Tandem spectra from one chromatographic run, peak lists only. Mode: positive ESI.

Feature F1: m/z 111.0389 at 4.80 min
87.003 925
88.028 801
92.936 542
96.011 789
97.028 999
99.012 703
109.037 604

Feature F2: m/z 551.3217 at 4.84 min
97.059 663
112.082 571
115.960 428
175.109 386
177.132 445
185.123 520
202.094 353
207.104 504
210.085 487
236.964 453
238.113 437
240.185 445
251.095 395
278.076 495
291.189 386
299.023 604
313.174 445
323.144 369
335.171 369
337.096 453
338.777 361
339.209 487
344.944 353
347.019 453
347.185 386
350.207 369
385.190 437
390.951 403
401.158 437
454.884 520
474.215 495
526.988 445
549.097 479
549.314 999
549.381 386
551.321 378

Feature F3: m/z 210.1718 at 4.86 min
95.048 465
100.101 999
118.095 517
138.126 388
138.170 155
149.059 431
168.079 336
175.104 534
177.066 301
195.116 319

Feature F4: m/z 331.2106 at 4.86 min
81.069 333
97.098 313
97.112 278
113.059 272
125.092 308
132.056 262
139.111 252
143.104 257
149.060 999
151.071 262
163.116 252
165.130 257
167.108 379
171.102 474
189.109 888
190.117 242
194.101 252
205.169 303
223.087 222
241.181 232
249.058 187
261.119 207
262.934 227
273.856 207
277.212 197
277.272 343
280.126 192
284.900 247
295.195 197
295.225 626
296.231 212
297.204 262
312.151 237
313.203 308
326.814 282
329.190 192

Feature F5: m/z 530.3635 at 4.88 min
85.065 862
119.087 774
124.051 525
126.099 999
151.110 937
170.128 824
184.129 612
185.083 500
193.128 575
203.150 512
216.118 612
217.127 487
244.116 749
247.129 575
250.100 525
253.147 575
264.823 662
269.081 637
281.181 749
296.190 549
303.100 612
317.140 625
343.193 724
349.252 625
376.929 599
377.091 599
403.207 525
407.201 687
470.246 587
474.289 512
495.350 525
507.261 799
507.498 612
511.370 662
513.332 637
528.323 500

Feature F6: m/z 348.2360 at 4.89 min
133.105 747
143.106 408
153.086 434
162.064 382
163.078 426
165.056 330
171.099 634
173.110 530
177.127 295
185.067 573
189.111 469
197.917 365
223.061 547
228.061 330
235.848 348
246.214 295
250.978 460
255.140 330
269.247 339
287.220 243
293.214 356
297.252 278
299.119 426
299.897 478
307.870 330
309.148 313
313.203 999
313.276 539
315.387 96
331.173 434
331.217 400
332.180 487

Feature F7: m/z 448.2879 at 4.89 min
109.062 307
111.078 295
123.121 312
125.030 255
133.060 290
135.119 267
163.073 295
193.177 443
197.082 250
201.093 471
223.132 301
225.147 426
227.126 999
228.135 437
243.161 261
245.139 346
278.199 335
279.112 380
281.135 295
305.107 272
313.093 358
337.107 363
351.171 363
387.339 284
389.224 278
409.148 261
411.178 267
411.307 392
412.250 261
412.327 517
413.252 908
414.253 329
415.214 318
429.195 551
430.238 267
432.257 255

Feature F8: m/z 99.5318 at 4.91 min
80.513 378
87.005 452
88.023 999
88.521 432
95.654 459

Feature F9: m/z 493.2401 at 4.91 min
92.068 248
93.032 482
95.101 460
127.114 411
171.157 376
183.100 397
195.100 312
209.109 347
215.125 390
223.076 298
223.129 361
227.132 460
245.117 262
246.155 340
258.926 411
286.130 234
297.015 446
336.224 340
347.093 276
349.241 290
351.231 269
358.040 354
360.788 390
370.974 354
375.202 333
409.096 503
423.253 319
431.104 290
439.366 255
441.234 298
441.790 319
459.279 397
485.595 248
488.376 326
491.015 425
493.242 999

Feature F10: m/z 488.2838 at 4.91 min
90.977 338
93.070 377
110.033 315
137.060 330
143.113 423
158.078 323
159.084 369
163.073 522
171.102 338
177.090 338
181.123 323
185.123 392
197.126 384
209.080 377
209.127 423
227.128 407
232.181 553
241.162 377
245.139 784
263.166 315
269.120 346
275.154 392
283.101 338
283.161 392
297.180 461
343.175 377
343.222 469
349.192 338
368.807 615
419.238 392
433.266 330
447.138 377
453.245 999
454.242 415
471.278 423
471.337 384

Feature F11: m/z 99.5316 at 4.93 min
88.021 999
99.533 496

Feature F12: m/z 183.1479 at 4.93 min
85.100 426
97.972 629
100.075 389
123.081 546
135.003 666
141.097 157
156.138 999
159.968 592
183.151 462

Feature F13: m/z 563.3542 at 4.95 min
94.084 701
107.088 532
139.050 545
161.091 571
168.109 519
178.984 532
209.117 675
209.149 753
217.143 467
221.076 519
267.121 713
280.731 480
297.053 493
305.173 597
305.207 571
313.166 506
337.180 545
371.139 623
405.237 753
423.240 648
447.273 493
449.288 506
459.210 610
461.966 636
475.272 532
481.193 791
485.314 584
489.298 636
506.307 648
527.275 506
527.339 623
528.289 519
544.341 480
544.782 675
561.072 493
563.352 999

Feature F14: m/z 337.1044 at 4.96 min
131.001 621
137.092 651
143.123 742
210.136 530
239.166 681
251.155 681
270.831 197
292.218 439
293.214 802
298.092 727
302.218 500
303.189 545
319.232 530
319.285 878
321.221 924
321.328 772
331.205 530
335.171 696
335.208 999
335.255 817

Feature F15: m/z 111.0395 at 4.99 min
74.975 549
84.968 574
87.003 936
97.028 699
100.027 212
111.041 999

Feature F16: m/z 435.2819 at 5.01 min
127.074 214
139.049 577
140.074 324
143.073 269
151.108 335
173.113 285
175.088 472
187.111 346
191.111 335
194.032 263
203.105 340
211.138 220
211.170 280
213.121 220
219.103 258
261.228 373
262.918 252
283.162 269
287.139 329
298.216 241
306.150 225
308.900 214
309.246 351
329.150 346
342.071 357
380.209 247
381.256 225
382.247 203
387.062 241
407.233 198
417.242 225
420.199 236
425.694 406
433.249 296
433.316 220
435.284 999

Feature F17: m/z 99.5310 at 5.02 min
79.022 707
87.001 696
88.026 999
91.022 707
97.030 348

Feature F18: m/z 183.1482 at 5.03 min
100.077 369
131.976 141
141.958 288
156.142 391
156.161 413
159.970 206
167.085 364
177.983 250
183.150 999

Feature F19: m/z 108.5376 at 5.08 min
97.514 318
98.510 999

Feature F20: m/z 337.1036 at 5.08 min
93.076 335
128.080 102
139.111 321
181.080 365
205.195 401
223.090 335
232.081 401
242.900 387
244.828 87
245.214 109
247.764 547
258.159 211
261.096 314
261.212 248
273.070 496
273.258 496
297.183 241
302.211 270
307.159 51
317.285 182
321.196 379
328.285 343
335.183 73
335.217 518
337.108 999

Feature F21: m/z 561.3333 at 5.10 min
83.048 491
125.076 674
187.147 508
205.118 578
213.108 456
227.128 999
227.159 596
229.143 403
237.138 473
257.077 473
289.144 491
295.188 500
299.184 604
318.207 491
318.952 464
329.212 394
337.100 421
337.187 491
355.219 491
359.204 438
375.202 526
387.234 429
388.236 622
398.685 622
401.211 745
430.216 500
431.274 631
443.241 403
453.194 543
484.894 421
488.376 500
495.886 517
525.352 456
530.333 412
544.300 456
559.357 902

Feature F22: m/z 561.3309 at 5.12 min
95.047 350
109.122 350
132.109 337
135.077 350
143.105 324
169.119 376
171.109 422
171.136 396
175.093 357
175.149 324
213.110 402
225.147 324
227.128 311
251.168 409
282.169 396
321.143 357
345.211 337
347.190 422
352.204 370
357.240 415
370.234 357
373.245 383
377.230 331
377.261 331
379.183 311
401.219 532
415.229 337
446.260 376
506.335 454
509.278 370
523.316 318
525.309 467
543.303 350
552.288 363
559.224 370
561.331 999

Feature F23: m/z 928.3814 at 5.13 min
151.035 318
163.108 324
177.056 999
179.067 337
204.115 291
205.113 470
223.096 417
285.135 377
298.116 298
299.126 298
327.181 337
355.120 384
368.044 318
385.152 423
415.215 298
419.177 377
452.268 304
461.194 344
479.307 324
481.189 298
485.056 344
505.244 344
509.345 298
527.394 430
553.321 324
559.210 304
637.380 377
661.969 311
701.032 318
722.131 304
726.336 318
790.651 397
820.474 364
893.510 377
924.016 880
925.004 351

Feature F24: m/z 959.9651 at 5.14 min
177.054 556
177.088 408
182.096 634
189.052 469
207.099 443
257.926 434
263.159 469
274.969 374
300.913 452
305.288 434
323.126 434
331.202 582
340.121 374
387.195 408
391.234 426
413.293 513
426.995 443
427.127 382
460.242 400
465.233 452
474.047 408
476.240 434
497.765 374
504.118 391
545.349 374
564.241 521
587.376 426
607.510 400
707.187 434
754.025 417
755.369 539
791.132 382
851.081 417
922.537 382
926.321 460
959.974 999

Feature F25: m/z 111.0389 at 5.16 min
88.020 698
91.025 999
99.920 409

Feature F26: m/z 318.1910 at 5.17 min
107.045 298
111.043 288
113.060 999
114.062 308
127.112 313
165.089 209
175.146 293
183.100 204
189.115 119
189.175 134
198.804 298
199.096 298
211.161 169
227.225 253
252.868 159
263.159 323
265.266 204
282.149 214
282.185 214
299.208 293
301.175 303

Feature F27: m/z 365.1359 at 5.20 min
109.064 821
145.101 207
155.140 222
187.130 437
210.122 333
220.940 407
235.086 237
275.202 237
290.846 281
304.361 44
306.285 385
317.172 296
319.893 400
327.195 333
328.206 459
331.184 237
337.030 96
347.341 244
348.220 192
348.254 392
358.737 133
363.185 444
365.138 999

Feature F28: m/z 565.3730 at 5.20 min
133.089 676
141.087 434
143.113 504
147.098 464
150.132 525
157.084 696
170.149 454
206.124 515
209.146 525
217.115 616
217.139 575
237.111 747
239.086 464
242.123 504
242.194 504
249.155 666
277.219 504
283.118 525
333.830 636
335.103 525
387.230 919
397.103 696
401.130 575
428.920 545
437.172 626
452.137 535
452.255 464
454.651 504
465.280 596
487.880 454
527.243 545
545.367 494
549.302 444
550.337 464
562.326 636
563.340 999

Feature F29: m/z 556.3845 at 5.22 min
101.095 879
115.073 850
139.113 745
140.062 820
164.890 805
169.124 760
175.112 611
179.106 835
201.152 999
205.081 999
217.118 760
223.174 984
225.117 552
237.123 910
243.117 716
245.139 581
267.008 790
273.136 924
274.156 850
290.182 939
293.207 716
310.194 626
314.237 686
337.114 731
343.175 567
345.118 522
397.277 537
403.167 537
421.251 895
423.089 567
431.278 552
432.931 745
505.311 731
512.234 805
520.260 701
551.232 611

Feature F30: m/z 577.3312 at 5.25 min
109.064 541
114.992 476
143.092 486
151.113 486
153.096 467
162.077 635
191.146 532
193.180 514
211.126 411
213.141 448
227.124 999
245.068 625
249.111 467
258.162 504
277.222 541
278.899 523
291.206 532
294.219 458
299.177 560
343.134 411
351.169 467
364.187 598
377.234 541
398.217 495
402.237 616
417.222 430
419.234 458
443.099 486
463.305 541
464.984 541
494.316 420
509.430 439
523.257 495
546.844 476
575.321 803
577.330 691

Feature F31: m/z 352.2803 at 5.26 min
90.973 368
123.112 236
141.087 541
145.943 423
148.117 416
151.994 451
191.116 118
192.824 42
209.083 437
231.246 368
300.885 278
311.884 97
315.214 333
316.221 326
323.016 326
334.191 381
335.201 416
350.330 493
352.278 999

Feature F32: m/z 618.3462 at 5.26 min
111.083 396
123.039 545
123.088 429
137.107 347
151.115 380
227.128 999
228.134 396
232.117 495
245.136 561
251.180 479
256.128 503
262.035 371
277.181 413
289.211 438
301.089 438
324.683 355
330.305 421
335.150 454
338.232 388
341.204 462
348.120 413
353.208 421
361.169 462
381.901 603
389.152 454
397.226 421
397.265 413
413.221 471
414.226 347
453.241 339
544.342 388
547.384 371
581.316 396
583.302 834
584.307 479
601.382 405

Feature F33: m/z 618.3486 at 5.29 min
80.949 746
105.037 758
105.067 650
125.056 553
151.074 553
157.104 722
171.105 469
203.122 481
227.129 999
241.190 469
290.006 626
293.212 782
317.180 457
325.168 553
325.202 566
351.216 879
375.241 746
391.203 566
399.233 590
413.207 542
415.235 481
434.218 481
547.370 493
551.545 686
563.380 614
566.308 505
581.326 481
583.323 529
583.436 831
585.315 518
586.316 481
597.352 529
598.353 518
599.341 662
601.312 493
618.353 626

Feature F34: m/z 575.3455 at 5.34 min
109.103 442
184.075 469
206.102 460
207.139 513
211.141 460
213.136 583
215.149 460
225.147 610
227.171 460
228.135 460
239.095 407
240.235 999
241.232 451
245.147 813
252.846 451
258.197 566
272.171 460
289.103 504
318.189 416
331.209 530
335.256 424
369.250 521
375.210 416
387.238 469
397.309 460
417.222 760
437.243 424
471.233 451
480.727 486
537.320 451
544.787 433
555.352 460
557.426 566
560.296 460
561.374 469
561.496 460

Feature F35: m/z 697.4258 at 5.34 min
156.035 464
174.137 559
215.175 328
231.122 360
244.141 456
245.058 360
245.139 616
252.177 512
267.144 488
277.159 416
286.163 368
293.156 328
301.137 376
330.971 440
333.169 416
333.206 384
350.903 480
358.101 431
393.311 352
453.228 543
453.787 416
456.803 344
471.229 336
509.322 480
519.204 360
523.371 352
571.888 336
573.773 448
629.455 431
676.362 376
678.364 336
679.379 352
694.426 591
694.459 368
695.410 408
697.430 999

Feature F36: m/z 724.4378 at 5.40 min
135.001 77
145.099 73
173.115 82
188.031 65
198.135 67
207.130 64
211.089 61
267.056 57
284.159 59
286.130 61
299.322 62
303.889 77
310.233 76
323.219 67
353.186 56
367.140 68
368.852 58
370.967 77
405.293 67
415.206 67
429.472 63
436.736 56
437.135 77
437.192 999
438.197 516
439.202 113
448.930 64
461.262 59
527.344 54
565.186 57
569.405 77
616.258 56
638.670 57
681.235 61
685.689 64
706.421 63

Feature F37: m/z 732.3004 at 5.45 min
109.062 93
118.039 99
119.009 107
137.065 127
145.030 105
177.053 999
178.053 148
185.123 115
189.129 93
203.105 136
223.117 129
265.079 93
277.215 109
279.105 103
287.082 117
295.137 119
318.299 117
327.163 204
348.064 119
353.246 105
387.212 119
400.159 93
445.097 99
490.267 105
511.991 101
539.081 105
563.382 119
617.349 150
675.359 123
681.313 117
697.383 103
698.786 123
715.447 95
721.255 99
729.373 133
730.386 107

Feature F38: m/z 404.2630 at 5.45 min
126.099 266
155.103 281
170.806 289
171.094 296
178.137 333
189.115 999
199.130 266
217.124 259
222.150 429
227.132 333
229.137 474
245.102 296
249.158 540
250.006 370
253.134 311
268.963 311
295.240 311
303.858 259
311.333 259
318.888 466
343.204 355
345.155 318
346.875 289
353.279 400
357.209 422
361.226 296
363.159 348
369.218 666
370.240 274
371.200 474
382.188 311
386.194 326
387.199 466
387.232 444
387.267 437
388.279 466

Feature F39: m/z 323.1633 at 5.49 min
94.895 303
108.059 213
132.995 256
133.066 213
143.094 346
147.938 205
151.079 218
154.097 282
158.070 230
161.061 196
161.078 260
170.941 188
174.066 209
175.075 209
176.083 406
177.095 201
185.096 201
189.090 265
191.105 230
201.094 213
210.134 205
217.153 230
220.934 235
227.105 188
231.116 230
244.150 213
262.222 201
265.172 201
279.155 201
289.722 201
291.138 226
295.154 213
307.255 282
309.200 269
321.116 260
323.167 999

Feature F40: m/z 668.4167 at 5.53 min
95.089 173
97.067 162
133.102 146
163.113 165
183.175 138
189.088 165
189.110 167
211.074 124
267.121 154
275.193 127
310.295 124
312.175 130
321.164 127
323.169 135
326.198 999
326.325 232
328.197 135
334.186 149
342.085 149
353.140 132
358.985 149
383.137 173
389.188 130
393.266 165
409.269 132
424.284 159
426.317 127
521.280 138
590.303 132
597.390 184
619.336 130
641.048 143
650.769 130
655.249 135
665.112 151
666.446 138

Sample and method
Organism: Homo sapiens
Mass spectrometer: maXis
Method: C18 positive ESI, maXis Q-TOF
Clinical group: healthy
Material: skin swab, Foot
Treatment: personal products resumed
Time: week 9
Data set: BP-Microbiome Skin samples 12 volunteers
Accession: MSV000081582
